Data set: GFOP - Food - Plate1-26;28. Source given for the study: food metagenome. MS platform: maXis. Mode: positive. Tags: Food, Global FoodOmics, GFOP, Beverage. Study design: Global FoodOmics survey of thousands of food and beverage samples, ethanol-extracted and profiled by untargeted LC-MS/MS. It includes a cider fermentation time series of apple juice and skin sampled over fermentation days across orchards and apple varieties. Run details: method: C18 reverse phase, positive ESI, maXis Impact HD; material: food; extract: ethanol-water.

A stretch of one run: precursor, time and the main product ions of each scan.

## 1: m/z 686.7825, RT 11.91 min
high, over 30%: 686.7864 | low, up to 5%: 683.5983, 683.4191, 679.4462, 671.4443, 671.1052, 670.7722, 649.4023, 621.3787, 591.3586, 583.8820, 539.3314, 533.3251, 525.3437, 505.3165, 475.2841, 467.3065, 466.3037, 452.2760, 447.2872, 438.2797, 417.2348, 409.2608, 380.2356, 351.2207, 273.1918, 157.1016, 117.0907

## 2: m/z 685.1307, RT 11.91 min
high, over 30%: 683.4370, 683.1302, 682.6046, 682.1892, 682.1209, 679.4458, 671.4528, 671.1019, 670.7805, 649.4062, 554.3647, 533.3209, 525.3463, 481.2981, 475.2833, 467.8008, 467.2953, 447.2930, 438.7823, 438.2840, 409.2615, 380.7399, 380.2324, 351.7240, 215.1410, 157.1232, 117.0920, 99.0808

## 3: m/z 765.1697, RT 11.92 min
high, over 30%: 765.1709 | low, up to 5%: 597.8757, 554.3658, 497.3062, 496.3202, 468.2900, 467.3017, 446.2802, 389.2411, 381.2302, 352.2120, 101.0700

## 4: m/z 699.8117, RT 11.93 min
high, over 30%: 697.4448, 697.1989, 697.1310, 696.9478, 696.7951, 696.6909, 696.5940, 696.4496, 554.3422, 547.8574, 525.3398, 505.3242, 496.3219, 489.8011, 489.3153, 467.3016, 438.2809, 433.2721, 402.2600, 373.2243, 157.0962

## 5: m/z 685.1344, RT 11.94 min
high, over 30%: 683.6000, 683.4178, 682.4545, 682.1838, 682.1129, 679.4410, 671.1023, 649.4061, 621.4071, 563.3660, 554.3658, 533.3198, 505.3275, 475.2796, 468.3037, 467.7955, 467.3016, 452.2769, 447.2852, 438.7746, 438.2793, 423.2555, 409.7589, 409.2584, 394.2366, 389.2480, 380.2365, 117.0886

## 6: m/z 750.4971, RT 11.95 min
high, over 30%: 750.4963 | mid, 5 to 30%: 689.5541 | low, up to 5%: 748.5144, 737.4854, 701.8069, 621.4063, 533.8398, 533.3356, 504.3153, 467.3006, 446.2832, 438.2782, 409.2689, 371.2333

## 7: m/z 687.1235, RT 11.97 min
high, over 30%: 687.1216 | mid, 5 to 30%: 685.4243 | low, up to 5%: 679.4495, 671.4418, 671.1097, 621.4062, 563.3642, 554.3552, 525.8390, 525.3425, 505.3169, 496.8230, 496.3250, 467.8087, 467.2979, 452.2740, 447.2875, 438.7826, 438.2823, 409.7624, 409.2581, 400.2614, 380.2403, 351.2164, 313.1931, 117.0883

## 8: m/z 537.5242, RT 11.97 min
high, over 30%: 282.2750 | mid, 5 to 30%: 299.3003, 283.2787, 281.2909 | low, up to 5%: 300.3043

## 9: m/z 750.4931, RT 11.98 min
high, over 30%: 750.4956 | low, up to 5%: 748.5014, 747.6044, 737.4888, 689.5547, 649.4291, 475.2979, 447.2832, 446.2734

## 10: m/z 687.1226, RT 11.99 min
high, over 30%: 687.1230 | mid, 5 to 30%: 685.4231, 380.2379 | low, up to 5%: 680.4433, 679.4492, 621.4051, 563.3679, 554.3643, 525.8439, 525.3500, 506.3291, 505.3274, 496.8236, 496.3253, 467.7993, 467.3041, 448.2883, 447.2867, 438.7772, 438.2825, 409.7617, 409.2603, 389.2443, 380.7366, 371.2337, 322.2010, 244.1638, 117.0886

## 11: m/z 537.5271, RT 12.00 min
high, over 30%: 282.2743 | mid, 5 to 30%: 299.3015, 283.2797, 281.2921 | low, up to 5%: 300.3056

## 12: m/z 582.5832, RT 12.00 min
high, over 30%: 299.3022, 282.2744 | mid, 5 to 30%: 579.3380, 537.5232, 300.3081, 283.2799, 281.2910 | low, up to 5%: 580.3393, 538.5312

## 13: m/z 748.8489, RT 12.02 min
high, over 30%: 746.8333, 746.4855, 746.3441, 745.8240, 745.4852, 701.4692, 690.5601, 689.5621, 687.1193, 679.4371, 637.4028, 563.3618, 562.3650, 525.3457, 504.3238, 487.3162, 475.8036, 447.2797, 446.7849, 446.2722, 409.2529, 389.2454, 388.2326, 99.0823

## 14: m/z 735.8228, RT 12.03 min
high, over 30%: 735.8209 | mid, 5 to 30%: 687.1279 | low, up to 5%: 687.4581, 686.8016, 679.4560, 489.3149, 467.2888, 447.2858, 438.2857, 424.2612, 420.2566, 380.2452

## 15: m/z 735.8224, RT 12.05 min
high, over 30%: 735.8198 | mid, 5 to 30%: 686.8043, 438.2793 | low, up to 5%: 687.4642, 687.1246, 598.8900, 593.3698, 563.3605, 540.8555, 511.3238, 482.3047, 447.2906, 409.2628, 395.7455, 99.0797

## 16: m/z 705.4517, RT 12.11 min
high, over 30%: 705.4529 | mid, 5 to 30%: 702.4777, 702.1306, 701.7998, 687.4644, 687.1230, 686.7988, 551.3215, 533.3168, 481.2983, 417.2413, 233.1695 | low, up to 5%: 663.4349, 608.3726

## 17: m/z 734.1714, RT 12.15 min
high, over 30%: 731.5701, 731.4882, 731.1425, 496.3263, 453.2821, 371.2350

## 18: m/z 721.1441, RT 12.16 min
high, over 30%: 721.1444 | low, up to 5%: 718.7941, 467.3027, 433.2612, 431.2763, 409.2639, 402.2547, 375.2336

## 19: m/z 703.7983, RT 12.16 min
high, over 30%: 701.4636, 690.1168, 591.3635, 551.3306, 533.3177, 481.2968, 467.3065, 417.2430, 394.2436, 365.7202

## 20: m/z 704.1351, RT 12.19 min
high, over 30%: 701.8025, 690.1157, 533.3159, 496.3359, 475.2828, 423.2605, 87.0409

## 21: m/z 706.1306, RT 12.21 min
high, over 30%: 706.1296 | mid, 5 to 30%: 438.2828, 380.2402 | low, up to 5%: 690.4593, 687.1169, 679.4588, 663.4413, 621.4060, 563.3660, 554.3695, 551.3167, 510.8227, 505.3226, 496.8181, 467.3035, 452.2880, 447.2835, 438.7785, 389.2387, 380.7432, 186.1231, 175.1371, 117.0864, 99.0785

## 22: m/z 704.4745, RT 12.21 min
high, over 30%: 701.8051, 690.7917, 690.4751, 685.4495, 679.4468, 621.4097, 533.3296, 525.3396, 496.8207, 496.3193, 481.2956, 475.2771, 447.2980, 438.2786, 409.2576, 389.2437, 380.2410, 117.0913

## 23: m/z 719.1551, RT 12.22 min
high, over 30%: 717.5842, 716.7981, 716.5709, 715.8290, 715.5701, 607.3803, 547.8580, 525.3481, 518.3299, 489.3190, 467.2978, 409.2663

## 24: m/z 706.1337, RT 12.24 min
high, over 30%: 706.1355 | mid, 5 to 30%: 505.3278, 496.3206, 380.2419 | low, up to 5%: 703.5908, 690.1272, 680.4566, 679.4496, 669.4367, 663.4415, 621.4122, 563.3637, 551.3134, 525.3417, 496.8318, 467.3056, 447.3581, 447.2822, 438.2828, 409.2672, 394.2401, 389.2468, 371.2347, 244.1609

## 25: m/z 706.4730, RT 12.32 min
high, over 30%: 706.4730 | mid, 5 to 30%: 438.2807 | low, up to 5%: 679.4470, 641.4211, 583.3829, 564.3756, 563.3727, 525.8414, 525.3383, 505.3291, 496.8194, 496.3249, 467.8075, 467.3031, 447.2859, 438.7798, 409.7598, 409.2623, 389.2503, 380.2418, 371.2327, 351.7295, 351.2199, 331.2073, 322.2003, 186.1221, 175.1331, 117.0905

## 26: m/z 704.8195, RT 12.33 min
high, over 30%: 679.4481, 621.4136, 564.3664, 563.3708, 554.8627, 525.8535, 525.3456, 505.3271, 496.8218, 496.3200, 467.8049, 467.3091, 447.2827, 438.7825, 438.2780, 429.2758, 409.7663, 409.2580, 389.2458, 381.2466, 380.2444, 351.7283, 351.2166, 342.2148, 313.1939, 186.1220, 175.1330, 117.0904

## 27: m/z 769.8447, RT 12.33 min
high, over 30%: 769.8484 | mid, 5 to 30%: 388.2399 | low, up to 5%: 649.4374, 533.3394, 505.3205, 475.2930, 467.3015, 458.3221, 447.2849

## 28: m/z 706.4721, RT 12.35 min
high, over 30%: 706.4719 | low, up to 5%: 679.4446, 621.4056, 563.3714, 554.8627, 554.3632, 525.3363, 505.3277, 496.8243, 496.3267, 495.2696, 467.8065, 467.3017, 447.2889, 438.7843, 438.2842, 409.7608, 409.2634, 389.2473, 380.2388, 371.2321, 331.2098, 313.2036, 215.1452, 186.1239, 175.1310, 157.1006, 117.0909

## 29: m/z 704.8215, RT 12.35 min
high, over 30%: 702.1337, 701.8034, 680.4474, 679.4548, 663.4492, 621.4089, 612.4051, 583.3851, 564.3746, 563.3698, 525.3527, 505.3276, 496.8286, 496.3245, 467.8092, 467.2992, 448.2970, 447.2869, 438.2807, 429.2754, 409.7928, 409.2672, 389.2397, 380.2406, 351.7245, 351.2213, 175.1310, 117.0899

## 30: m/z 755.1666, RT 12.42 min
high, over 30%: 755.1691 | mid, 5 to 30%: 689.5566, 453.2920 | low, up to 5%: 735.4946, 734.0010, 540.3423, 467.2997, 438.2815, 424.7741

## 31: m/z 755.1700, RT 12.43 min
high, over 30%: 755.1681 | mid, 5 to 30%: 706.4764, 689.5608 | low, up to 5%: 690.5684, 540.3569, 475.2862

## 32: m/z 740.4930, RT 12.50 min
high, over 30%: 740.4980 | mid, 5 to 30%: 737.4901, 438.2890, 433.2203, 175.1292

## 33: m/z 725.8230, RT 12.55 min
high, over 30%: 725.8196 | mid, 5 to 30%: 686.4329, 685.4270, 467.3034, 409.2610 | low, up to 5%: 525.3649, 496.3302, 438.7892, 438.2818

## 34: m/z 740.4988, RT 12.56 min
high, over 30%: 740.4999 | low, up to 5%: 737.4881, 736.9857, 549.3610, 518.3402, 489.3222, 438.2802, 433.2777

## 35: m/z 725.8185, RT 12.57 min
high, over 30%: 725.8204 | mid, 5 to 30%: 686.4172, 685.4337, 641.4253, 447.2874, 409.2620 | low, up to 5%: 706.4771, 525.3416, 186.1245

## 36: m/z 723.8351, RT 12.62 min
high, over 30%: 721.4786, 720.8407, 685.4270, 679.4481, 525.3527, 505.3336, 496.8175, 496.3198, 467.3047, 438.7817, 438.2858, 389.2443, 380.2385, 313.2026, 186.1232, 117.0915

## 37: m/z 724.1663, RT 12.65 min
high, over 30%: 721.4886, 685.4301, 554.3669, 505.3202, 467.8075, 447.2794, 409.2629, 380.2408, 186.1256, 99.0801 | mid, 5 to 30%: 720.8150, 686.4288, 621.4089, 545.3547, 496.8198, 467.3036, 438.2750, 410.2699, 313.1981, 244.1635, 175.1313

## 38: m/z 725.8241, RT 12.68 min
high, over 30%: 725.8229 | mid, 5 to 30%: 685.4308 | low, up to 5%: 723.4523, 686.4314, 621.4124, 563.3716, 525.8514, 524.3366, 505.3286, 496.3281, 467.8032, 467.3038, 447.2901, 438.2854, 409.7720, 409.2733, 400.7603, 389.2456, 380.7425, 380.2464, 351.7274, 351.2224, 331.2086, 313.1998, 233.1723, 186.1212, 175.1310, 157.1052

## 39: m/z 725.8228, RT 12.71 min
high, over 30%: 725.8230 | low, up to 5%: 686.4355, 685.4406, 680.4441, 679.4488, 641.4313, 622.4289, 621.4088, 612.4098, 583.3929, 563.3771, 554.3726, 505.3287, 496.3295, 467.8016, 467.3038, 447.2872, 438.2780, 437.2783, 409.2592, 389.2595, 380.2442, 371.2424, 331.2057, 313.1978, 175.1344, 117.0903, 115.0706

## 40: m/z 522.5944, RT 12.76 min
high, over 30%: 522.5938 | mid, 5 to 30%: 270.3134

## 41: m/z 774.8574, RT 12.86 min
high, over 30%: 774.8531 | mid, 5 to 30%: 772.6166, 433.2265, 117.0917

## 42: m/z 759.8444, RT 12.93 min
high, over 30%: 759.8501 | mid, 5 to 30%: 757.9893, 757.5117, 756.9958, 756.4818, 756.4418, 496.8397 | low, up to 5%: 757.4606, 756.6163

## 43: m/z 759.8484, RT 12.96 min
high, over 30%: 759.8461 | mid, 5 to 30%: 756.9843, 756.4583, 497.3372, 431.2679, 409.2711

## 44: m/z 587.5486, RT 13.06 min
high, over 30%: 587.5461
